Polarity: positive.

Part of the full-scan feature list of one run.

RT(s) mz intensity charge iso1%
164 323.104 2.2e3 - -
164 491.931 2.8e3 3 61
164 681.673 2.4e3 3 134
164 622.323 2.3e3 - -
165 241.999 2.8e3 - -
165 637.312 1.1e4 3 103
165 478.988 5.6e3 - -
165 415.251 5.0e3 - -
165 487.723 3.7e3 2 65
165 487.973 3.4e3 2 31
165 649.958 2.5e3 3 100
165 506.270 2.3e3 2 55
166 437.235 1.6e4 1 17
166 538.781 1.5e4 - -
166 538.532 1.3e4 2 74
166 431.027 3.6e3 - -
166 236.999 3.4e3 - -
166 717.704 3.1e3 3 130
166 431.427 3.1e3 - -
166 548.270 2.3e3 - -
166 506.523 2.2e3 - -
166 453.210 2.1e3 - -
166 539.284 4.6e3 - -
166 548.020 2.2e3 2 76
166 300.199 9.3e3 2 35
166 360.237 4.1e3 1 27
166 218.974 2.7e3 - -
167 276.157 3.4e3 2 38
167 254.141 2.2e3 - -
167 145.005 3.2e3 - -
167 397.225 2.3e3 - -
167 272.936 1.0e4 - -
167 186.036 3.8e3 - -
167 443.425 2.4e3 - -
167 248.223 1.2e4 - -
167 443.626 3.0e3 - -
168 282.907 4.3e3 - -
168 441.787 4.3e3 2 49
168 443.827 2.2e3 - -
168 278.027 2.1e3 - -
168 118.122 7.9e3 - -
168 169.045 7.6e3 - -
168 245.135 3.1e3 - -
168 282.903 4.2e3 - -
168 639.936 3.2e3 1 27
168 555.365 2.5e3 - -
168 533.618 2.3e3 - -
169 640.138 5.7e3 - -
169 640.337 4.7e3 - -
169 640.538 3.3e3 - -
169 257.979 1.1e4 - -
170 272.933 1.0e4 - -
170 218.974 2.8e3 - -
170 219.896 2.4e3 - -
170 476.305 1.6e4 - -
170 481.261 8.7e3 1 18
170 230.889 3.0e3 - -
170 323.105 2.7e3 - -
170 459.277 2.5e3 - -
171 477.229 7.1e3 1 26
171 129.979 3.6e3 - -
171 235.181 5.2e3 - -
172 416.226 2.7e3 1 30
172 290.176 4.6e3 - -
172 165.046 4.4e3 - -
172 533.077 2.5e3 - -
172 730.076 2.5e3 3 99
172 240.965 2.1e3 - -
172 666.094 2.1e3 - -
172 594.612 1.5e4 3 105
172 433.942 5.2e3 2 55
172 578.252 4.8e3 3 97
172 434.195 4.3e3 - -
172 847.899 4.3e3 2 85
172 455.700 2.9e3 2 53
172 455.951 2.7e3 - -
172 607.263 2.6e3 3 101
173 279.092 6.4e3 - -
173 393.451 3.9e3 - -
173 469.749 3.4e3 - -
173 469.500 3.2e3 2 50
173 393.202 4.8e3 2 47
173 274.965 3.9e3 - -
173 523.930 2.5e3 3 93
173 258.130 2.5e3 - -
173 520.804 1.2e4 2 57
173 516.313 5.0e3 1 22
173 261.038 3.3e3 - -
174 475.324 3.1e3 - -
174 637.865 2.3e3 - -
174 407.708 2.1e3 - -
175 520.332 1.0e4 - -
175 525.286 5.0e3 1 23
175 260.925 3.0e3 - -
175 407.457 2.4e3 - -
175 236.999 3.3e3 - -
175 236.070 3.3e3 - -
175 219.899 2.8e3 - -
175 542.290 2.2e3 - -
175 240.968 2.4e3 - -
176 215.092 4.8e3 - -
176 220.026 3.5e3 - -
176 302.927 2.4e3 - -
176 572.812 4.3e3 2 56
176 394.860 2.7e3 - -
176 304.212 1.6e4 1 14
177 477.229 4.7e3 1 31
177 506.759 4.1e3 2 39
177 506.509 3.7e3 2 70
177 675.009 2.2e3 3 98
177 176.554 3.6e3 - -
177 56.966 2.4e3 - -
177 330.227 3.1e3 - -
178 448.210 3.0e3 - -
178 218.974 2.8e3 - -
178 341.177 2.1e3 - -
178 236.073 3.4e3 - -
178 245.917 2.7e3 - -
178 219.896 2.5e3 - -
178 569.314 2.9e3 1 32
179 564.358 7.3e3 1 25
179 491.244 1.4e4 1 29
179 276.126 5.3e3 - -
179 218.977 2.8e3 - -
179 282.903 4.5e3 - -
180 272.936 1.1e4 - -
180 459.480 6.2e3 - -
180 231.907 6.0e3 - -
180 459.228 5.3e3 2 64
180 666.545 4.9e3 - -
180 666.344 4.2e3 - -
180 611.969 2.7e3 3 106
180 666.749 3.0e3 - -
180 183.185 3.0e3 - -
180 666.145 2.7e3 - -
180 555.456 2.4e3 3 61
181 241.995 2.7e3 - -
181 316.055 1.8e4 - -
181 198.940 1.5e4 - -
181 231.908 8.6e3 - -
181 280.096 7.1e3 - -
181 368.847 6.0e3 - -
181 491.826 5.5e3 - -
181 192.942 3.9e3 - -
181 361.864 2.6e3 - -
181 275.983 2.4e3 - -
181 126.989 5.2e3 - -
181 473.409 3.3e3 - -
181 783.361 3.2e3 - -
181 126.102 2.6e3 - -
182 237.210 8.3e3 2 31
182 260.185 6.4e3 - -
182 508.026 3.7e3 2 33
182 507.774 3.6e3 2 69
182 608.384 5.2e3 1 25
182 522.904 2.5e3 3 68
182 325.182 1.4e4 1 21
182 535.553 7.8e3 3 85
182 147.034 2.6e3 - -
182 802.822 2.2e3 2 79
183 219.896 2.5e3 - -
183 263.928 2.3e3 - -
183 257.975 9.6e3 - -
183 274.965 3.7e3 - -
184 491.247 4.1e3 - -
184 270.205 2.9e3 - -
185 218.974 2.7e3 - -
185 374.303 3.4e3 1 31
185 652.411 3.1e3 1 28
186 556.990 2.5e3 3 105
186 326.067 3.5e3 - -
187 147.037 2.5e3 - -
187 497.211 8.7e3 3 72
187 219.899 3.1e3 - -
187 745.309 2.9e3 2 63
187 509.858 2.2e3 3 82
188 470.759 5.7e3 1 17
188 274.965 4.0e3 - -
188 260.922 2.4e3 - -
188 272.933 1.1e4 - -
188 167.549 3.8e3 - -
188 145.001 3.1e3 - -
189 241.999 2.8e3 - -
189 257.975 8.9e3 - -
189 713.684 3.6e3 3 107
189 245.917 3.0e3 - -
190 229.139 1.8e4 1 12
190 173.080 4.0e3 - -
190 291.112 2.5e3 - -
190 217.107 8.1e3 - -
190 260.185 5.9e3 - -
190 219.896 2.8e3 - -
190 277.069 2.1e3 - -
190 258.979 2.1e3 - -
191 358.710 2.3e3 2 45
191 241.105 5.6e3 - -
192 154.004 3.3e3 - -
192 838.198 2.6e3 - -
192 837.998 2.7e3 - -
192 461.235 2.3e3 - -
192 837.794 2.2e3 - -
193 188.068 3.7e3 - -
193 260.925 3.0e3 - -
194 430.242 1.4e4 1 20
194 184.003 1.3e4 - -
194 245.914 2.8e3 - -
194 278.027 2.1e3 - -
194 272.936 1.1e4 - -
194 449.151 3.9e3 - -
195 506.173 6.4e3 1 24
195 236.999 3.5e3 - -
195 240.968 2.2e3 - -
196 257.979 9.2e3 - -
196 645.599 3.5e3 - -
196 645.346 2.5e3 2 84
196 232.172 2.2e3 - -
196 688.595 3.3e3 2 49
196 622.349 2.9e3 2 57
196 218.977 2.8e3 - -
196 320.125 2.3e3 - -
196 144.982 2.6e3 - -
196 688.346 2.4e3 2 115
196 259.203 1.5e4 1 15
196 203.063 1.1e4 - -
197 89.507 2.8e3 - -
197 445.239 8.0e3 1 30
197 553.528 4.3e3 2 62
197 241.999 2.6e3 - -
198 553.781 4.0e3 2 38
198 274.968 3.5e3 - -
198 256.168 3.0e3 - -
198 245.914 2.6e3 - -
198 220.023 2.6e3 - -
198 299.108 1.7e4 1 12
198 315.077 4.2e3 - -
198 218.974 2.5e3 - -
198 475.249 2.2e3 - -
200 285.131 5.6e3 - -
200 869.613 4.6e3 - -
200 870.013 4.2e3 - -
200 369.145 4.1e3 - -
200 145.002 2.7e3 - -
200 341.131 2.6e3 - -
200 830.590 1.6e4 - -
200 846.266 1.4e4 - -
200 185.115 1.4e4 - -
200 939.741 1.1e4 - -
200 846.369 9.1e3 - -
200 664.676 6.8e3 - -
200 712.366 5.1e3 - -
200 830.926 5.1e3 - -
200 869.815 4.9e3 - -
200 664.813 4.5e3 - -
200 725.012 4.0e3 3 79
200 247.086 3.4e3 - -
200 724.845 3.4e3 3 95
200 846.572 2.9e3 - -
200 850.062 2.8e3 - -
200 744.681 2.3e3 - -
200 712.010 1.2e4 - -
200 830.759 1.1e4 - -
200 905.919 1.1e4 - -
200 906.099 8.5e3 - -
200 664.743 6.5e3 - -
200 996.508 6.2e3 - -
200 664.610 5.9e3 - -
200 996.814 3.7e3 - -
200 849.862 3.4e3 - -
200 219.899 2.9e3 - -
200 361.139 2.9e3 - -
200 604.549 2.7e3 - -
200 939.521 2.6e3 - -
200 604.692 2.2e3 - -
200 713.725 2.2e3 3 110
201 705.477 1.3e4 - -
201 939.850 1.2e4 - -
201 712.081 1.2e4 - -
201 712.223 1.0e4 - -
201 769.608 1.0e4 - -
201 767.010 7.8e3 - -
201 996.608 6.6e3 - -
201 996.410 6.3e3 - -
201 772.789 3.9e3 - -
201 713.950 2.3e3 - -
201 944.068 2.1e3 - -
201 766.703 1.7e4 - -
201 939.627 6.6e3 - -
201 865.796 2.3e3 - -
201 858.407 1.2e4 - -
201 858.610 1.1e4 - -
201 858.207 9.4e3 1 26
201 715.511 9.1e3 3 69
201 715.343 7.8e3 3 106
201 858.812 6.8e3 - -
201 859.014 4.2e3 - -
201 767.164 4.1e3 - -
201 858.009 4.1e3 - -
201 715.174 3.9e3 1 56
201 866.000 3.0e3 - -
201 866.198 2.8e3 - -
201 849.761 2.8e3 - -
201 848.171 2.5e3 - -
201 721.670 2.4e3 3 68
201 245.914 2.7e3 - -
201 848.369 2.3e3 - -
202 832.599 1.6e4 1 23
202 832.998 1.6e4 - -
202 694.000 1.1e4 3 111
202 694.501 7.0e3 - -
202 833.399 6.4e3 - -
202 840.387 4.2e3 - -
202 840.586 3.9e3 - -
202 147.035 2.8e3 - -
202 840.785 2.6e3 - -
202 536.280 2.5e3 2 55
202 700.327 2.5e3 3 112
202 694.165 1.3e4 - -
202 833.199 1.1e4 - -
202 832.399 7.5e3 - -
202 693.837 4.8e3 1 48
202 700.491 3.3e3 - -
202 840.185 3.0e3 - -
202 940.521 2.4e3 - -
202 940.067 1.5e4 - -
202 940.182 1.1e4 - -
202 940.296 7.5e3 - -
203 942.396 8.5e3 2 88
203 641.249 4.5e3 3 87
203 594.545 4.1e3 2 38
203 940.412 3.7e3 - -
203 594.297 3.2e3 2 114
203 998.815 1.5e4 1 12
203 939.953 1.4e4 - -
203 887.947 6.1e3 - -
203 888.059 3.9e3 - -
203 341.133 3.6e3 - -
203 834.003 2.5e3 - -
203 909.829 2.2e3 - -
204 999.192 3.4e3 - -
204 755.416 3.0e3 - -
204 999.566 2.3e3 - -
204 754.964 8.8e3 - -
204 999.000 7.5e3 - -
204 755.145 6.9e3 - -
204 933.356 5.9e3 - -
204 922.392 5.3e3 3 96
204 933.476 2.7e3 - -
204 997.564 2.2e3 - -
204 999.621 2.2e3 - -
204 999.254 2.1e3 2 99
204 830.355 9.5e3 - -
204 922.616 5.7e3 - -
204 834.949 3.9e3 - -
204 922.836 3.4e3 - -
204 692.382 2.5e3 - -
204 993.496 2.2e3 - -
205 932.944 1.8e4 - -
205 933.239 1.1e4 - -
205 922.508 5.4e3 - -
205 692.218 3.7e3 - -
205 991.816 2.2e3 - -
205 933.119 1.6e4 - -
205 991.563 1.1e4 - -
205 881.448 6.5e3 - -
205 991.694 6.1e3 - -
205 881.224 9.6e3 - -
205 881.338 8.3e3 - -
205 881.562 3.2e3 - -
205 922.949 2.9e3 - -
206 817.570 2.4e3 - -
206 203.063 1.1e4 - -
206 516.213 9.8e3 1 24
206 805.187 1.1e4 1 18
206 805.586 1.0e4 - -
206 805.790 7.3e3 - -
206 817.416 3.0e3 - -
206 812.776 2.3e3 - -
207 805.385 1.3e4 - -
207 804.985 5.2e3 1 72
207 812.973 2.7e3 - -
207 220.023 2.6e3 - -
207 813.175 2.4e3 - -
207 274.968 3.2e3 - -
208 245.914 2.6e3 - -
208 255.010 2.2e3 - -
208 939.881 2.8e3 - -
209 724.858 3.4e3 2 50
209 219.896 3.1e3 - -
209 869.622 2.8e3 - -
209 229.139 4.4e3 - -
209 834.999 2.9e3 - -
209 869.823 2.7e3 - -
209 869.416 2.3e3 - -
209 723.802 2.2e3 - -
209 844.407 2.7e3 - -
210 304.247 1.3e4 1 17
210 359.106 5.9e3 - -
210 844.010 4.0e3 - -
210 844.211 3.4e3 - -
210 703.346 2.7e3 3 106
